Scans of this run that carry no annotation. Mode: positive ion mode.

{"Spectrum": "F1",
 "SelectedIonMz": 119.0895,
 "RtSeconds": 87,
 "peaks": [[76.932,35],[77.937,54],[78.987,63],[119.087,100]]}

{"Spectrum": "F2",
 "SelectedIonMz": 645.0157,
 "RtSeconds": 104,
 "peaks": [[262.823,32],[390.954,32],[402.823,47],[441.881,48],[474.258,42],[477.786,38],[481.148,45],[485.216,30],[529.387,58],[535.989,29],[550.850,30],[555.278,42],[559.980,26],[573.217,45],[591.765,30],[603.428,27],[605.478,27],[645.018,100]]}

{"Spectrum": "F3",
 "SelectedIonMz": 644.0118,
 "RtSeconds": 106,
 "peaks": [[314.928,8],[355.820,9],[358.820,9],[382.714,12],[428.958,10],[450.832,8],[458.756,9],[460.689,8],[538.761,9],[545.298,10],[559.956,13],[576.691,9],[582.968,8],[590.785,9],[600.740,8],[602.057,12],[622.056,10],[644.010,100]]}

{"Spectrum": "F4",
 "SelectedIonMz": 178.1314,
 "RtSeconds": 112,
 "peaks": [[98.977,23],[99.002,26],[119.049,100],[128.948,26],[132.002,52],[132.022,24],[159.948,32],[172.955,16]]}

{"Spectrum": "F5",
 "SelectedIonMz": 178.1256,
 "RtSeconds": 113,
 "peaks": [[91.054,17],[116.028,6],[119.046,19],[131.002,6],[132.003,13],[135.927,6],[149.006,7],[172.958,5],[178.123,100]]}

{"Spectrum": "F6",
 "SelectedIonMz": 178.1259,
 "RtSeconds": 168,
 "peaks": [[74.930,7],[119.054,19],[131.001,7],[136.928,5],[149.015,8],[167.023,10],[178.124,100]]}

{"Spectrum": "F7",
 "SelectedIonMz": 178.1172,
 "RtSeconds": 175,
 "peaks": [[91.056,62],[105.069,45],[119.050,100],[136.930,31],[149.009,39],[164.044,56],[168.006,31],[172.954,32]]}

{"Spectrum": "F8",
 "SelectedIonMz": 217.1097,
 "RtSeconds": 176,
 "peaks": [[126.129,43],[131.087,53],[133.927,70],[140.947,57],[143.013,50],[161.068,88],[174.907,100],[174.955,50],[174.989,78],[177.007,55],[185.988,90],[191.104,50],[192.908,43],[212.994,50]]}

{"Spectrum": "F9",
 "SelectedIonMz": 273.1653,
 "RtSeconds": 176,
 "peaks": [[83.022,7],[89.062,7],[136.925,7],[163.044,7],[174.923,5],[199.000,7],[203.023,7],[213.081,5],[214.916,7],[229.219,7],[233.014,6],[238.070,5],[273.166,100]]}

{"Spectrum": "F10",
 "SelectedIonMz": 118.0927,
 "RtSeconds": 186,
 "peaks": [[117.068,20],[118.087,100]]}

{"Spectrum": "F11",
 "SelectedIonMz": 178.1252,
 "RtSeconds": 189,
 "peaks": [[119.046,12],[131.000,5],[137.968,5],[166.908,5],[167.022,8],[172.026,5],[178.123,100]]}

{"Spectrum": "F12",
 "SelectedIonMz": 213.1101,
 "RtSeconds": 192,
 "peaks": [[111.080,8],[136.934,8],[144.023,6],[152.925,6],[158.028,8],[167.927,8],[179.023,12],[186.034,8],[190.944,6],[213.109,100]]}

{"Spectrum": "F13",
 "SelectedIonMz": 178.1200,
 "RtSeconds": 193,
 "peaks": [[91.051,7],[95.048,5],[119.049,22],[128.941,6],[129.123,7],[131.009,10],[136.949,6],[137.960,5],[149.009,7],[158.075,7],[159.086,7],[163.991,11],[167.019,6],[172.952,5],[178.122,100]]}

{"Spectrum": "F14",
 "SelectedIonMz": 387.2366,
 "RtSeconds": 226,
 "peaks": [[118.998,11],[119.086,8],[129.070,14],[141.013,11],[164.983,18],[177.170,11],[219.208,9],[231.142,11],[237.085,10],[285.041,10],[302.019,13],[304.973,10],[331.209,10],[332.945,10],[343.947,8],[344.121,8],[371.848,10],[387.235,100]]}

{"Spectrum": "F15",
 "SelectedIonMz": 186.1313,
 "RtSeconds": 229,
 "peaks": [[75.026,8],[89.041,9],[113.966,9],[117.981,5],[141.000,6],[144.996,6],[145.104,24],[146.102,6],[153.982,11],[163.115,100],[163.935,7],[164.977,5],[166.986,6],[169.158,5],[181.124,32],[182.985,9],[186.132,28]]}

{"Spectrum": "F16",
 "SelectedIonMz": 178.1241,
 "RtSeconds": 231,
 "peaks": [[85.008,10],[88.015,10],[97.989,8],[119.049,41],[130.967,8],[131.000,7],[178.121,100]]}

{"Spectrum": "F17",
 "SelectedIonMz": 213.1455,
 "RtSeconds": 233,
 "peaks": [[84.962,15],[89.057,7],[125.986,6],[131.931,13],[143.997,6],[147.940,11],[148.938,6],[149.940,5],[162.939,9],[169.926,9],[170.907,6],[195.107,7],[195.125,25],[201.926,8],[213.148,100]]}

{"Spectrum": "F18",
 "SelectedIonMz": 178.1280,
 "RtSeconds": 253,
 "peaks": [[91.056,30],[113.966,27],[114.952,29],[116.996,35],[118.879,44],[119.053,90],[131.001,100],[145.104,33],[149.010,49],[154.929,41],[158.960,38],[163.077,46],[167.020,33]]}

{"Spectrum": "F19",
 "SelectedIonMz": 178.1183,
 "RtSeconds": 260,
 "peaks": [[91.051,100],[117.074,32],[119.049,45],[128.952,41],[136.931,30],[150.015,43],[151.008,75],[172.991,50]]}

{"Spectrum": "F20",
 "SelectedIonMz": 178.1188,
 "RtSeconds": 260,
 "peaks": [[84.082,50],[91.055,21],[119.048,100],[125.087,29],[155.953,30],[158.975,25],[167.023,24]]}

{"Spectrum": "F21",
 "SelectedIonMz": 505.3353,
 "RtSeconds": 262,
 "peaks": [[131.069,6],[171.026,11],[205.999,10],[212.003,6],[217.083,7],[256.997,6],[261.811,5],[286.952,7],[295.166,5],[333.032,7],[368.722,5],[372.007,6],[384.776,5],[392.802,5],[465.123,7],[484.002,7],[501.029,5],[505.333,100]]}

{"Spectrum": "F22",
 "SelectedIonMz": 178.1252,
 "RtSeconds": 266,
 "peaks": [[91.056,97],[98.961,36],[119.047,100],[129.981,37],[130.987,48],[136.937,95],[172.948,28]]}

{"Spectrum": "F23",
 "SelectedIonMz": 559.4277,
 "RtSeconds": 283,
 "peaks": [[87.044,39],[99.083,42],[117.090,31],[118.093,31],[139.035,35],[163.019,30],[175.130,31],[191.158,28],[225.014,34],[233.180,32],[280.130,30],[350.261,34],[406.301,51],[457.018,34],[528.965,37],[541.387,82],[542.418,44],[559.436,100]]}

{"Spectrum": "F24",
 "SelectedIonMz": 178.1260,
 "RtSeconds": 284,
 "peaks": [[91.052,4],[97.015,4],[119.048,21],[149.019,3],[178.123,100]]}

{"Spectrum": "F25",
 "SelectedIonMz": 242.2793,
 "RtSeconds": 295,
 "peaks": [[85.101,86],[175.674,89],[204.456,72],[227.115,100]]}

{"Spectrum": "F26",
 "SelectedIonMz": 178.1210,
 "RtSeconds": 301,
 "peaks": [[91.054,15],[119.047,23],[131.004,7],[137.937,5],[178.123,100]]}

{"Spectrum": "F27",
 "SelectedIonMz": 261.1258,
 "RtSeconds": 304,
 "peaks": [[167.085,69],[227.074,90],[236.996,83],[245.153,100],[259.107,97]]}

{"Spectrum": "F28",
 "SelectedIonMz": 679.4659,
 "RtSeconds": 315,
 "peaks": [[145.105,9],[163.150,7],[198.956,8],[285.015,7],[311.155,7],[353.284,7],[371.045,7],[383.200,6],[388.034,9],[420.729,7],[436.491,7],[560.231,6],[590.031,5],[610.221,8],[614.030,6],[664.403,7],[677.445,17],[679.459,100]]}

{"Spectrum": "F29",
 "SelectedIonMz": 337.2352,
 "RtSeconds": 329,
 "peaks": [[99.990,6],[137.003,6],[145.079,5],[147.044,6],[167.012,10],[192.088,8],[208.147,10],[211.066,5],[215.069,6],[273.051,9],[276.871,8],[282.246,6],[291.090,9],[317.207,7],[319.240,10],[335.162,7],[335.224,19],[337.239,100]]}

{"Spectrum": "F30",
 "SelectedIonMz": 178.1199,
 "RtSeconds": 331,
 "peaks": [[119.048,18],[120.053,13],[136.923,5],[136.933,7],[178.122,100]]}

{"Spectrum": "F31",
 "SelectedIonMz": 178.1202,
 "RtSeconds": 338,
 "peaks": [[91.053,10],[118.922,7],[119.024,5],[119.050,29],[131.054,5],[154.939,6],[158.960,8],[178.121,100]]}

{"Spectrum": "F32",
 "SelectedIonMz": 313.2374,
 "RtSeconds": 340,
 "peaks": [[84.961,4],[95.087,5],[127.084,11],[159.083,6],[180.138,5],[250.977,4],[268.225,5],[289.067,5],[291.865,5],[311.712,5],[313.234,100]]}

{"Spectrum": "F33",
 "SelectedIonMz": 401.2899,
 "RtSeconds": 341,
 "peaks": [[118.968,6],[208.106,5],[255.812,8],[292.992,11],[297.185,8],[311.285,6],[335.258,7],[356.980,6],[368.031,7],[382.307,9],[383.879,5],[401.285,100]]}

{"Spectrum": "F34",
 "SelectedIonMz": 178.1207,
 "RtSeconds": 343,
 "peaks": [[91.056,5],[95.085,5],[97.986,12],[119.050,18],[120.055,5],[149.014,11],[154.949,6],[178.123,100]]}

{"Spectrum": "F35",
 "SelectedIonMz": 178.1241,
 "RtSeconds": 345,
 "peaks": [[91.055,6],[92.054,4],[119.049,27],[149.074,4],[178.123,100]]}

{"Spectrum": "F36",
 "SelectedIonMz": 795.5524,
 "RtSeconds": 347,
 "peaks": [[115.965,6],[149.130,3],[150.070,5],[219.170,4],[292.909,3],[403.049,4],[421.280,4],[429.264,5],[582.027,3],[582.953,3],[688.902,3],[696.860,3],[700.959,5],[742.679,3],[746.082,4],[756.953,4],[791.602,7],[795.542,100]]}

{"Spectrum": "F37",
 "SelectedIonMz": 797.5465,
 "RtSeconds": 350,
 "peaks": [[795.545,100],[797.550,19]]}

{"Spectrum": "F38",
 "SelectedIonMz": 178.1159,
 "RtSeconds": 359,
 "peaks": [[91.053,93],[119.049,100],[140.997,36]]}

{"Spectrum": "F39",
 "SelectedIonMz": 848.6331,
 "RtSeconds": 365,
 "peaks": [[117.091,64],[124.016,55],[233.176,89],[309.225,43],[324.997,58],[336.792,43],[354.125,38],[381.914,43],[443.250,51],[470.779,34],[518.954,51],[543.405,42],[563.390,34],[584.858,34],[588.990,34],[744.346,34],[782.956,53],[848.637,100]]}

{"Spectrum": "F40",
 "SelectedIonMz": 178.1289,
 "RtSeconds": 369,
 "peaks": [[91.055,100],[119.050,47],[119.092,27],[125.963,19],[135.930,25]]}

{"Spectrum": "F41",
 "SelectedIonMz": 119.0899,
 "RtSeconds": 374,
 "peaks": [[109.938,22],[119.087,100]]}

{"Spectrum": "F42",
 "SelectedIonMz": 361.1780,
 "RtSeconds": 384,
 "peaks": [[80.948,13],[133.034,6],[165.102,9],[196.092,7],[253.256,10],[265.246,5],[301.013,11],[327.277,9],[341.201,7],[359.208,6],[359.258,6],[361.177,100]]}

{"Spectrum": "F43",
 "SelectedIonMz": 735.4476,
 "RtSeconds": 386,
 "peaks": [[272.860,7],[357.146,5],[376.048,7],[405.307,5],[438.184,4],[507.332,6],[547.332,4],[575.352,5],[631.416,5],[637.105,10],[689.447,11],[691.475,6],[694.253,5],[695.983,4],[697.048,6],[729.400,5],[732.485,6],[735.453,100]]}

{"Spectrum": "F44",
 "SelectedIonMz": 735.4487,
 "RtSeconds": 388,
 "peaks": [[159.114,5],[207.054,5],[235.048,7],[306.281,4],[327.744,6],[330.987,4],[419.212,8],[438.227,5],[440.283,4],[459.794,7],[491.968,7],[506.025,7],[533.234,5],[648.012,5],[648.383,4],[689.448,5],[690.468,5],[735.451,100]]}

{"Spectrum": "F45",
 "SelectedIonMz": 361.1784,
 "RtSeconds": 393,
 "peaks": [[150.106,8],[164.929,7],[180.891,5],[183.094,7],[184.858,7],[190.134,7],[253.062,10],[257.157,7],[282.180,10],[294.319,5],[332.166,5],[361.176,100]]}

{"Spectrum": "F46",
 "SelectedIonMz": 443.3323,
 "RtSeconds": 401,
 "peaks": [[111.072,8],[125.029,10],[210.941,8],[272.973,8],[358.854,12],[404.826,7],[440.404,7],[443.337,100]]}

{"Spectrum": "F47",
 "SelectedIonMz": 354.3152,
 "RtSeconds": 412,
 "peaks": [[79.020,43],[114.084,23],[117.075,22],[136.101,17],[143.088,20],[177.130,21],[230.150,21],[277.179,16],[277.207,17],[293.207,19],[298.850,17],[313.295,16],[314.272,27],[314.291,27],[319.310,31],[331.300,100],[332.302,23],[339.267,16]]}

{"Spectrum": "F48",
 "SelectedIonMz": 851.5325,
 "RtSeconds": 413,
 "peaks": [[224.969,4],[261.169,4],[295.136,4],[308.199,3],[334.159,3],[377.235,4],[480.384,4],[483.288,3],[589.457,4],[601.399,5],[773.463,6],[798.110,4],[805.518,16],[805.598,3],[847.595,10],[848.617,5],[849.592,5],[851.532,100]]}

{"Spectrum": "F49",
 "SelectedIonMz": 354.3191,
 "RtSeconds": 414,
 "peaks": [[95.006,20],[107.052,26],[109.099,15],[117.070,29],[121.071,19],[131.088,44],[135.085,22],[163.103,28],[173.137,20],[203.008,25],[230.139,22],[233.214,21],[313.288,24],[331.303,100],[332.273,15],[332.307,30],[350.312,22],[354.321,65]]}

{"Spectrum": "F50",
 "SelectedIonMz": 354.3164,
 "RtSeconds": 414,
 "peaks": [[77.009,57],[97.046,16],[101.041,17],[113.079,21],[115.060,19],[131.088,17],[153.093,23],[153.163,14],[230.991,16],[259.203,23],[293.189,16],[295.074,30],[295.285,17],[306.314,16],[313.297,67],[331.300,100],[332.302,19],[354.321,50]]}

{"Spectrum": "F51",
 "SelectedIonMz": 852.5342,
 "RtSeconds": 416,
 "peaks": [[117.096,27],[194.956,20],[219.214,25],[226.956,19],[231.139,20],[251.139,18],[265.136,18],[274.990,24],[458.291,23],[592.318,27],[618.522,20],[705.451,19],[759.544,23],[771.590,25],[806.541,21],[835.865,20],[850.662,21],[852.531,100]]}

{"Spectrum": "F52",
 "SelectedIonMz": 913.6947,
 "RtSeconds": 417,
 "peaks": [[115.082,7],[228.100,7],[283.271,8],[284.264,6],[309.281,5],[338.306,6],[559.491,7],[598.964,6],[657.433,5],[728.989,5],[731.556,6],[868.198,7],[909.577,5],[909.773,5],[910.545,8],[910.750,8],[911.577,9],[913.692,100]]}

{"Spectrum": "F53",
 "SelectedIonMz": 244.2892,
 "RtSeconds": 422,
 "peaks": [[86.102,28],[145.105,18],[185.089,31],[242.112,21],[242.247,30],[242.284,90],[244.290,100]]}

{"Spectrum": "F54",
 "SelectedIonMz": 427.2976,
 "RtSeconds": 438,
 "peaks": [[172.017,66],[210.090,100],[286.228,83],[303.143,100],[350.232,76],[411.039,100],[413.279,66],[424.668,55],[425.224,93],[425.301,69],[425.369,66]]}

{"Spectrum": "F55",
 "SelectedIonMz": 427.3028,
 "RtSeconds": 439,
 "peaks": [[128.960,5],[159.106,3],[171.141,8],[180.096,3],[212.143,5],[279.229,5],[336.318,4],[342.918,4],[351.280,3],[359.306,3],[411.282,3],[424.155,3],[425.370,4],[427.303,100]]}

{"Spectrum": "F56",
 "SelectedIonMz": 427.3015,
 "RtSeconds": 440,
 "peaks": [[105.004,5],[151.072,5],[175.130,3],[204.895,3],[229.128,6],[241.196,4],[382.259,4],[423.905,4],[425.287,5],[427.304,100]]}

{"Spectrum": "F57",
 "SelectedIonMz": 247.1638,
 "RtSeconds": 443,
 "peaks": [[96.001,7],[124.086,100],[206.143,14],[207.142,6]]}

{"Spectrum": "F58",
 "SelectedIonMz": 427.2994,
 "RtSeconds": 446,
 "peaks": [[175.135,6],[211.968,6],[214.033,10],[231.053,6],[258.085,11],[325.263,5],[355.838,6],[371.152,9],[377.339,6],[380.165,10],[425.282,7],[427.300,100]]}

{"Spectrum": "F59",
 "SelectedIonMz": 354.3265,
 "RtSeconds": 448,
 "peaks": [[77.007,11],[97.935,18],[99.061,10],[117.075,17],[125.129,8],[127.073,8],[138.044,12],[145.109,17],[147.079,12],[147.120,11],[193.123,14],[211.151,12],[237.211,10],[295.273,9],[313.284,22],[321.314,9],[331.302,100],[338.375,8]]}

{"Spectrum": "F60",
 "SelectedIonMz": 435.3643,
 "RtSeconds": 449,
 "peaks": [[98.962,8],[98.985,100],[135.081,7],[210.150,7],[213.007,7],[267.181,9],[336.373,5]]}

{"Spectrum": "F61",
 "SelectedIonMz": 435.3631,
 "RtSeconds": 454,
 "peaks": [[98.985,100],[132.987,7],[133.094,4],[140.008,5],[157.122,5],[197.001,5],[302.173,5],[353.179,4],[433.258,5]]}

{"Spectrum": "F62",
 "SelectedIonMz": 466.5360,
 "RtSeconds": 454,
 "peaks": [[126.022,8],[193.043,5],[195.120,9],[219.023,8],[271.133,7],[408.192,11],[425.045,7],[433.837,8],[464.282,10],[466.535,100]]}

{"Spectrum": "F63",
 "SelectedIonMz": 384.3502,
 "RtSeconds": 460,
 "peaks": [[86.059,11],[95.083,6],[114.087,8],[142.128,11],[153.133,7],[156.142,6],[161.127,8],[170.158,8],[211.179,6],[247.179,6],[266.099,7],[296.292,9],[338.301,8],[338.342,100],[338.732,7],[339.351,18],[382.331,8],[382.447,7]]}

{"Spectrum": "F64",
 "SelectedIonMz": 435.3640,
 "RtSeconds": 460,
 "peaks": [[98.984,100],[171.028,7],[180.958,7],[186.117,8],[227.138,9],[301.199,7],[327.804,12],[389.229,6],[416.225,5],[417.339,7],[424.797,9],[433.300,8],[433.443,7]]}

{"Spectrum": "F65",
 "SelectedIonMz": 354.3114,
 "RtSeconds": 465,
 "peaks": [[75.027,22],[77.006,14],[95.018,9],[99.063,15],[105.036,12],[111.060,13],[121.087,9],[131.089,19],[149.130,16],[163.146,8],[175.149,11],[184.169,9],[261.005,21],[296.281,10],[309.133,9],[313.280,14],[331.302,100],[332.308,25]]}

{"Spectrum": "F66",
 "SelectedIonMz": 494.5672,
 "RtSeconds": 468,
 "peaks": [[98.986,10],[149.136,10],[240.147,9],[265.253,10],[399.110,7],[435.308,11],[491.488,7],[494.563,100]]}

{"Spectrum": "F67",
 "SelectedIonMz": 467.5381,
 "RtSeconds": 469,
 "peaks": [[96.094,26],[133.086,15],[160.119,24],[254.932,13],[255.217,10],[267.151,11],[283.174,17],[288.125,20],[311.856,16],[323.273,16],[353.143,15],[382.347,17],[385.263,11],[429.207,13],[463.179,11],[464.417,27],[465.515,11],[467.539,100]]}

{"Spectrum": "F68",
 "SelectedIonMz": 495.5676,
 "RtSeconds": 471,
 "peaks": [[98.985,100],[111.114,17],[115.068,13],[117.054,18],[163.977,16],[220.998,22],[302.837,20],[364.179,14],[475.246,15],[477.332,13],[479.465,14],[493.299,14],[493.531,19]]}

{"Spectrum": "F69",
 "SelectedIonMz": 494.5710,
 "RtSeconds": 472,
 "peaks": [[98.986,13],[162.907,5],[173.025,5],[179.107,5],[181.858,5],[203.054,4],[229.051,5],[230.247,6],[256.974,4],[267.181,7],[311.812,6],[367.799,4],[375.158,6],[451.152,5],[478.814,4],[492.459,5],[494.568,100]]}

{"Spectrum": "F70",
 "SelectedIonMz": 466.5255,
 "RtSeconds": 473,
 "peaks": [[112.121,63],[133.085,46],[149.128,66],[165.124,57],[192.994,71],[253.024,91],[261.166,83],[299.063,77],[354.212,83],[366.129,57],[370.202,51],[464.316,100]]}

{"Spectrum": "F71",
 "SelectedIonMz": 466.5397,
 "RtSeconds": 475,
 "peaks": [[126.023,10],[130.058,5],[147.095,7],[147.147,5],[177.129,5],[209.156,5],[227.026,4],[227.111,5],[287.002,5],[299.072,5],[382.719,4],[383.977,6],[406.161,5],[407.377,4],[451.310,5],[459.254,5],[464.427,11],[466.536,100]]}

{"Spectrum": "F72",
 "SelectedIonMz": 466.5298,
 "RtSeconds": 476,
 "peaks": [[145.101,4],[227.197,4],[228.229,6],[242.253,5],[282.156,11],[323.268,4],[357.197,5],[434.392,7],[447.308,5],[464.521,6],[466.535,100]]}

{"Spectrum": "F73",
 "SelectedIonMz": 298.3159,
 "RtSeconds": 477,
 "peaks": [[95.048,66],[110.104,89],[193.093,100],[208.179,69],[251.161,66],[279.231,46]]}

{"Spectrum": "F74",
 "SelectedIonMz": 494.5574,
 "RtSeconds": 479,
 "peaks": [[98.984,4],[125.094,6],[133.095,8],[155.012,5],[169.088,3],[270.306,3],[317.241,3],[359.065,3],[380.193,3],[431.285,3],[453.296,4],[459.413,3],[494.565,100]]}

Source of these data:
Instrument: maXis
Study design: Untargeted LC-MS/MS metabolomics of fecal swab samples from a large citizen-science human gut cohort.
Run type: blank
Dataset: AmericanGut3K dataset
